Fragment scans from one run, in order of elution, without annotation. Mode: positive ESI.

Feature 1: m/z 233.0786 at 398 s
mass	norm. int.
233.0795	999
172.0972	460
161.1203	298
190.0956	298
188.1270	244
203.1380	193
153.0007	166
189.0909	166
211.9363	156
181.0528	152
88.0458	149
133.9614	149
190.9655	149
173.0998	142
130.0847	132
149.9371	108
227.0357	85
190.1147	64

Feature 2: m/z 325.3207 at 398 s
mass	norm. int.
325.3202	999
323.2569	276
283.2618	168
248.2487	157
267.0585	155
200.1032	149
243.0170	146
171.1363	144
247.2504	144
149.1300	142
212.0869	134
139.1093	131
307.9725	131
207.2047	127
103.0735	125
181.1545	125
272.8338	118
323.3013	114

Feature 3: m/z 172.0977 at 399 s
mass	norm. int.
87.0450	999
172.0948	567
125.0993	519
84.9597	464
153.1015	424
112.0473	360
131.9303	360
143.9818	352
92.0491	344
122.0230	328
130.9615	208
129.8332	40

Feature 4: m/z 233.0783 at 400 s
mass	norm. int.
233.0788	999
128.0766	469
172.0952	444
87.0450	343
217.1079	282
169.9938	267
175.0099	262
185.0500	252
191.1303	252
111.1148	247
173.1034	247
150.1051	207
172.1782	197
88.1167	166
212.0115	156
229.7910	25

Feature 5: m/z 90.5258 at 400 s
mass	norm. int.
79.0166	999
88.0246	648
87.0023	420
79.0657	244

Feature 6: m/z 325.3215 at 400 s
mass	norm. int.
325.3203	999
97.0990	420
266.0879	393
212.1447	377
208.9741	344
97.0637	328
116.0773	322
156.0007	295
153.1261	289
308.3075	289
115.0834	262
171.1597	262
263.1674	257
141.0009	246
309.2088	246
249.0418	240
285.2773	229
283.0154	224

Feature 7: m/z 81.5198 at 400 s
mass	norm. int.
79.0190	999
79.3346	323
79.7495	196
79.4976	186

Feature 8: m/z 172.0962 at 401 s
mass	norm. int.
172.0951	999
129.9895	868
96.9815	688
92.0472	655
125.0971	639
117.9959	606
95.0857	540
170.0560	491
114.0916	328

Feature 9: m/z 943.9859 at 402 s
mass	norm. int.
943.9924	999
242.1035	503
337.1049	476
152.0430	455
667.8254	408
477.9554	394
468.6516	387
638.8805	374
843.5123	367
311.1276	340
894.8359	333
451.0232	326
463.8862	326
473.5235	326
384.8830	320
527.2922	313
534.0982	313
474.1467	292

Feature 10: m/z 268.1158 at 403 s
mass	norm. int.
186.1121	999
226.1378	878
172.0997	854
187.1139	794
231.9570	782
109.1029	770
258.1855	770
154.1043	758
173.0919	758
237.0811	734
223.0598	710
83.0880	662
224.1539	662
229.2127	626
154.1586	614
212.1100	602
207.0358	590
81.0760	565

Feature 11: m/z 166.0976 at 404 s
mass	norm. int.
166.0953	999
124.0848	355
125.9883	310
84.9589	229
107.9128	229
106.0354	183
149.0255	172
143.9991	165
147.1143	165
162.0022	165
125.0815	162
149.1324	155
102.9665	102
121.9176	18

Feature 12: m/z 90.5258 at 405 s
mass	norm. int.
79.0174	999
88.0236	725

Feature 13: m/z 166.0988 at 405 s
mass	norm. int.
166.0985	999
124.0866	701
84.9578	561
125.9869	517
128.8811	303
125.0695	263
126.9831	239
143.9960	239
107.0512	234
149.0983	229
125.0881	194
124.0341	179
122.0559	159
162.0098	144
149.0813	134

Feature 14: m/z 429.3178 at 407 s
mass	norm. int.
429.3174	999
371.1877	355
358.2595	340
367.1499	314
343.2176	309
374.1584	268
337.2036	258
167.0155	252
317.0330	252
116.0709	242
321.2026	242
427.2892	237
292.9479	232
310.9769	232
372.1996	227
101.0588	211
259.9199	206
170.1286	201

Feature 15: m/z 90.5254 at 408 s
mass	norm. int.
88.0214	999
90.5237	528
88.5240	458
79.0173	419
88.1522	103
88.3109	58
88.0626	39

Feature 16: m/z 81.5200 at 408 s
mass	norm. int.
80.0357	999

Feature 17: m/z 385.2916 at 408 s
mass	norm. int.
385.2903	999
185.0554	237
338.3253	224
340.0719	214
341.8965	201
307.9864	187
321.3415	182
362.1914	178
368.2860	178
271.9871	169
315.2477	169
323.2511	169
257.1897	164
264.9993	164
249.0983	160
346.2482	141
276.8913	128
238.1691	119

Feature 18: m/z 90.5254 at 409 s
mass	norm. int.
88.0226	999
79.0168	250
88.0458	229

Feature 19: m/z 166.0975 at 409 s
mass	norm. int.
166.0998	999
143.9913	406
123.1081	392
107.0471	291
80.9507	287
115.9617	287
84.9597	263
125.0837	253
138.0980	249
124.0877	239
106.0640	234
117.9505	205
124.0341	186
105.0325	124
126.0751	115

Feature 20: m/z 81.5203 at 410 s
mass	norm. int.
79.0232	999

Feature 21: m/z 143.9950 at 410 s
mass	norm. int.
121.9659	999
117.9743	619
103.9596	532
99.0779	510
131.9640	423
143.9957	391
99.9704	380
115.9595	337

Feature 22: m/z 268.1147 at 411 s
mass	norm. int.
268.1187	999
186.1116	908
154.0797	797
209.0747	626
182.1110	616
95.0876	575
227.0955	555
229.2127	545
203.1436	515
97.1009	504
225.9913	494
173.0951	454
240.1831	444
219.0515	424
207.2218	383
105.0366	373
233.1572	373
242.0540	363

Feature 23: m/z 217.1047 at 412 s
mass	norm. int.
217.1036	999
158.0885	663
130.0257	232
185.1148	232
203.8270	232
199.1340	224
213.1217	220
196.0152	216
115.9402	211
214.9541	191
195.0450	112
201.1986	87
148.1942	83
149.0134	75
104.8797	21

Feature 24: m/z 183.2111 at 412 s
mass	norm. int.
105.0345	999
118.9459	783
159.9690	727
97.9685	681
85.1045	659
127.1467	602
131.0024	602
174.9993	579
124.0385	568
143.9679	568
113.9642	545
117.9829	545
99.9684	534
123.0904	500
162.0224	488
161.9769	454
170.0585	443
85.0605	409

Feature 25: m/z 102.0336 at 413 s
mass	norm. int.
88.0230	999
100.0321	679
97.0251	553
79.0164	512
82.0204	250
97.0793	82

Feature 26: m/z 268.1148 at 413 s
mass	norm. int.
186.1181	999
268.1139	919
172.0966	576
247.2253	312
103.0068	256
184.1045	212
126.0930	208
211.1092	208
212.1418	204
97.9904	192
245.9109	176
100.9748	152
111.1190	144
191.1220	144
230.0351	144
239.1427	136
253.2163	128
266.2954	108

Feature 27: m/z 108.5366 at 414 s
mass	norm. int.
98.5135	999
88.5203	491
95.5399	491
97.5147	230
99.0224	95
94.0494	40

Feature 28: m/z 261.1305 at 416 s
mass	norm. int.
261.1309	999
184.1000	267
172.1182	170
186.1442	140
176.0292	132
216.9028	132
226.1228	129
158.0786	121
143.9984	113
205.0636	113
132.0787	108
259.1159	89

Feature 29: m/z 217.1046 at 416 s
mass	norm. int.
217.1069	999
171.9799	327
193.9996	320
205.1348	314
171.0270	226
151.9866	195

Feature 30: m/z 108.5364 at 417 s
mass	norm. int.
98.0101	999

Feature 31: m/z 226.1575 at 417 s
mass	norm. int.
114.0914	999
226.1578	886
191.1138	426
221.1546	426
202.1275	406
142.9767	400
158.9667	366
181.1276	346
213.1623	333
199.0470	313
193.1642	306
144.1034	273
208.0955	273
210.0994	260
217.1664	246
164.9305	233
183.0997	200
212.1418	153

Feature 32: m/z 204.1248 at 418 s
mass	norm. int.
204.1235	999
187.1384	752
119.0848	639
175.0941	598
181.9475	525
189.1319	525
101.0628	515
90.9761	484
162.0079	453
144.1011	443
146.1009	391
169.0154	360
198.1142	237
151.9793	175
164.9893	124
146.0696	93

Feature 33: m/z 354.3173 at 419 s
mass	norm. int.
331.3015	999
354.3154	521
161.1001	314
313.2889	300
283.9461	289
111.1215	260
198.9378	253
301.0063	243
316.1982	243
138.1098	228
95.0198	225
140.1547	218
124.0851	214
185.1907	207
233.1851	203
213.0899	200
336.3171	200
346.2336	196

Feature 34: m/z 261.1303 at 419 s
mass	norm. int.
261.1329	999
240.0384	230
259.0777	177
205.0040	173
198.9770	169
169.1188	165
185.0663	150
239.9984	150
135.0659	135
204.0884	127
207.0072	111
147.0469	19
219.7849	19

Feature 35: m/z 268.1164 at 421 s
mass	norm. int.
268.1178	999
194.1410	553
123.0486	500
186.1125	500
211.2076	453
212.1362	438
114.0896	407
137.0999	407
139.1070	407
187.1154	400
101.0569	392
87.0450	377
257.1548	369
266.2599	346
245.9049	292
252.0568	292
172.1005	284
95.0800	277

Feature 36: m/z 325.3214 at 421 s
mass	norm. int.
325.3194	999
305.0592	479
267.2231	407
248.2425	377
268.1286	371
307.2229	371
147.1144	359
227.1196	347
295.0924	347
303.3091	341
211.1759	335
186.1009	323
81.0725	305
240.1309	305
304.0114	305
168.1352	299
323.2513	293
266.9547	281

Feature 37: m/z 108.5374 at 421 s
mass	norm. int.
87.0042	999
97.0109	759
88.0216	739
77.9998	583
98.0141	510
99.0067	114

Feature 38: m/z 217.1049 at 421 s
mass	norm. int.
217.1033	999
157.0729	279
163.1025	271
176.0822	271
158.0787	216
100.0799	203
97.9945	199
195.0451	199
199.1734	161
162.9933	110
177.0464	93
191.1222	93
135.0913	51

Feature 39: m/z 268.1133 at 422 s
mass	norm. int.
268.1145	999
186.1142	625
101.0588	417
97.1049	302
226.2544	298
245.9360	276
193.0648	255
251.2366	255
172.0939	247
211.1931	247
250.1915	238
237.0934	225
151.1446	213
166.1174	213
194.1326	213
212.1389	213
155.0436	191
249.1391	187

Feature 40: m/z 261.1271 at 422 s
mass	norm. int.
261.1277	999
185.1041	176
87.0635	168
126.0194	154
183.2154	154
194.9340	137
228.1033	118
204.0599	112
245.2069	112
200.8773	109
219.9529	81
182.0842	76
227.0416	70
167.8053	34

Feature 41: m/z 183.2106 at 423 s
mass	norm. int.
125.0303	999
159.9648	901
113.9621	859
139.9640	760
105.0386	732
169.0865	718
124.0363	619
102.0103	605
143.9971	591
84.9560	549
141.9563	535

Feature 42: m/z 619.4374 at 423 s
mass	norm. int.
619.4417	999
337.1006	340
243.1222	178
313.2070	175
133.0868	169
510.1982	169
265.1674	162
428.3540	153
329.9699	144
299.0259	141
330.0566	141
616.4807	138
360.2754	135
561.1648	135
571.2985	135
617.4984	135
341.2533	129
302.1005	123

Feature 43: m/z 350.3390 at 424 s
mass	norm. int.
350.3409	999
268.1120	548
309.2156	504
199.1648	495
194.1684	469
221.1840	451
305.2047	424
187.0539	416
172.0920	380
198.0468	380
337.0463	380
328.2458	345
221.0687	327
284.1033	327
273.1456	274
327.9793	274
321.3199	239
240.0844	177

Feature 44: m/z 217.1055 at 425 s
mass	norm. int.
217.1042	999
177.0727	488
172.0868	427
158.0741	412
101.0567	397
171.0816	397
135.1120	366
133.9198	336
195.0560	313
135.0519	290
212.2112	290
156.9556	244
158.0985	61

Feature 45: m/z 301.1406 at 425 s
mass	norm. int.
301.1362	999
267.1136	464
149.1493	435
216.1158	407
277.2585	407
201.0717	378
233.0786	357
268.7212	357
122.0778	350
139.1467	350
180.1843	350
183.1131	342
285.0324	321
267.1656	314
274.1092	314
288.1761	307
285.1700	300
193.1144	293

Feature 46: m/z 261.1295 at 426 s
mass	norm. int.
261.1288	999
239.1305	216
114.0938	195
200.1200	181
259.1128	177
176.0979	156
184.0992	156
243.1161	156
97.0970	131
219.9794	106
223.7433	106
220.9743	99
162.1111	85
223.8326	85
170.1234	53

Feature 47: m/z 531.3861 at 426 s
mass	norm. int.
531.3849	999
254.1021	110
194.0812	98
268.7213	98
474.3588	98
179.0094	94
374.9702	92
363.1645	90
421.3223	88
184.1073	86
284.1705	84
296.0322	82
529.2892	82
443.5052	80
164.9254	77
245.9765	73
393.3108	73
424.0815	69

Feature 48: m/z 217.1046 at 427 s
mass	norm. int.
217.1063	999
204.1281	202
107.9665	198
193.0095	198
147.0854	187
201.0774	175
164.0992	168
120.0849	164
211.2046	164
158.0811	156
189.1154	130

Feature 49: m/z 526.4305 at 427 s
mass	norm. int.
509.4045	999
337.1049	771
510.4146	558
159.0324	500
284.1035	500
338.0913	470
177.1131	448
445.0013	448
439.1531	441
212.0971	433
265.2194	433
339.1230	433
133.0929	426
327.2008	426
237.1301	411
431.7434	389
267.1540	375
183.2100	367

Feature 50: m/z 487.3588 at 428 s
mass	norm. int.
487.3610	999
305.1318	135
172.0959	122
321.1312	108
449.4579	102
397.1843	94
295.1981	90
445.1018	90
476.2659	90
337.1122	88
267.1689	84
425.3433	84
254.0983	80
208.1041	77
460.1937	77
226.9457	71
301.1407	67
359.1104	65

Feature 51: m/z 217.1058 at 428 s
mass	norm. int.
217.1053	999
158.0811	382
147.9885	196
175.1098	196
94.0686	169
177.0092	165
174.1167	162
150.1173	156
199.0919	144
177.1177	141
161.1051	120
133.9659	108
123.1235	102
176.1400	102
196.0625	93
195.1699	84
194.9811	78
157.0703	51

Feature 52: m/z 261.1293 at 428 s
mass	norm. int.
261.1293	999
130.0892	150
199.1676	137
201.1140	135
217.1430	128
147.9934	97
169.1213	97
183.0432	97
183.0862	97
133.0974	95
186.1116	91
217.0815	80
216.8618	40

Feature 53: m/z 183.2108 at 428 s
mass	norm. int.
105.0305	999
142.0653	662
168.0964	597
101.9481	554
141.9634	554
142.9054	554
125.0580	521
106.0354	510
161.9794	500
162.0047	500
124.0363	489
140.9962	489
140.0958	478
97.9727	467
165.1067	369

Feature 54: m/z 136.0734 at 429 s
mass	norm. int.
136.0753	999
117.9656	391
133.0401	348

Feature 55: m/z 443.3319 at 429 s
mass	norm. int.
443.3351	999
212.0944	156
382.9117	156
200.8801	145
357.2065	145
172.0973	136
333.2828	131
310.1253	125
323.2117	110
388.1663	107
379.1473	103
107.9665	101
202.9310	94
254.0998	94
255.8904	92
292.8491	92
177.1150	88
222.8876	88

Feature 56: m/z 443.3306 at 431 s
mass	norm. int.
254.1005	999
212.0801	394
234.0785	394
291.1677	363
427.2114	356
236.2463	337
372.8675	324
175.0784	318
179.0839	312
233.0847	312
355.2030	305
317.2101	299
191.0013	286
303.1938	286
395.1624	274
441.1889	274
359.2501	267
145.0478	261

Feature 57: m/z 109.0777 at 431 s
mass	norm. int.
98.5105	999
98.0161	529
109.0792	460
107.4734	421

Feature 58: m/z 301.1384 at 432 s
mass	norm. int.
301.1386	999
177.1072	394
213.0376	375
238.8631	335
249.1422	322
282.2551	302
241.1300	270
285.3011	237
284.8916	191
217.0815	177
257.0016	145
281.0688	92
253.7957	72
258.1567	33

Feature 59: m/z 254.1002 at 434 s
mass	norm. int.
172.0959	999
254.0986	701
117.0067	114
180.0857	106
219.2076	95
194.0793	93
232.1327	89
237.2171	89
139.0319	86
173.0992	85
87.0451	82
146.1874	80
190.9655	78
110.8865	76
230.9710	73
81.0689	71
181.0582	69
193.9249	69

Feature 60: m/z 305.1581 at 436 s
mass	norm. int.
305.1588	999
101.0008	181
113.0597	178
189.0907	175
220.9269	175
288.9934	156
263.0317	141
160.1073	136
262.1071	133
166.1327	127
124.0341	122
217.0784	119
257.3171	116
247.1658	113
238.0739	102
178.1458	93
238.9398	85
254.8736	82

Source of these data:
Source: Homo sapiens
Instrument: maXis (Bruker Daltonics maXis series)
Preparation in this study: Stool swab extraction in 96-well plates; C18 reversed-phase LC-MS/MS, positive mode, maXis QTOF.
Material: human stool
Dataset: High/Low Biomass Swab/Extraction Study - C18-LC-MS/MS - Positive polarity
Accession: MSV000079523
